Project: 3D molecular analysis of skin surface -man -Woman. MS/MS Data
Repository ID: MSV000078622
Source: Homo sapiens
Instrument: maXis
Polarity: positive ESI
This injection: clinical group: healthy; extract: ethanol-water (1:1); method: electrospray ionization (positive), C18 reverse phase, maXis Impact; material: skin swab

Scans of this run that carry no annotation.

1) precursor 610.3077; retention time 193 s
193.112/0.44; 206.050/0.45; 265.099/0.47; 297.150/0.55; 365.134/1.00
369.219/0.76; 411.108/0.51; 486.187/0.52; 559.819/0.49; 600.338/0.52

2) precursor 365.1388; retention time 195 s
127.039/0.06; 149.057/0.06; 173.119/0.06; 205.043/0.06; 216.971/0.06
251.843/0.06; 257.047/0.07; 314.156/0.06; 343.107/0.06; 365.135/1.00

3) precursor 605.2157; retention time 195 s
267.138/0.16; 298.145/0.15; 387.996/0.14; 489.661/0.15; 522.171/0.15
559.199/0.16; 571.327/0.15; 598.293/0.16; 603.210/0.80; 605.219/1.00

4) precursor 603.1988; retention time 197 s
109.027/0.20; 163.072/0.22; 249.111/0.29; 317.186/0.26; 345.130/0.20
423.156/0.22; 515.132/0.20; 524.137/0.18; 600.320/0.26; 603.206/1.00

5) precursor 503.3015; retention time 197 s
115.043/0.22; 124.098/0.29; 134.100/0.21; 149.135/0.19; 162.029/0.19
209.152/0.36; 247.099/0.33; 345.163/0.19; 382.118/0.27; 503.303/1.00

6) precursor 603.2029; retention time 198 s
140.049/0.22; 151.071/0.26; 209.081/0.19; 233.048/0.20; 237.079/0.20
307.143/0.19; 339.174/0.20; 547.634/0.25; 586.044/0.22; 603.206/1.00

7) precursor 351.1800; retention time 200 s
96.922/0.41; 97.859/0.46; 131.057/0.41; 133.851/0.43; 218.092/0.43
238.057/0.42; 291.120/0.47; 310.091/0.42; 315.193/0.43; 351.179/1.00

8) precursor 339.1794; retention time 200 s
111.080/0.11; 181.053/0.11; 245.201/0.09; 263.071/0.14; 276.092/0.12
291.097/0.12; 318.083/0.11; 337.106/1.00; 337.163/0.10; 339.178/0.19

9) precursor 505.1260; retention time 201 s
123.082/0.12; 133.106/0.12; 191.152/0.17; 254.154/0.14; 256.068/0.15
265.155/0.15; 267.155/0.12; 343.136/0.14; 385.874/0.13; 505.130/1.00

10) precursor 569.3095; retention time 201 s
131.009/0.16; 219.095/0.15; 225.069/0.23; 266.101/0.14; 297.166/0.15
339.184/0.14; 561.865/0.15; 565.300/0.16; 567.797/0.15; 569.318/1.00

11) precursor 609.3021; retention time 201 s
117.069/0.31; 249.115/0.32; 267.155/1.00; 297.162/0.34; 323.149/0.32
329.096/0.37; 433.097/0.32; 571.174/0.34; 594.676/0.33; 609.307/0.66

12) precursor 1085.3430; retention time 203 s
205.043/0.36; 268.118/0.31; 339.195/0.31; 401.121/0.31; 505.127/1.00
533.189/0.27; 605.222/0.38; 792.223/0.46; 797.003/0.28; 833.232/0.31
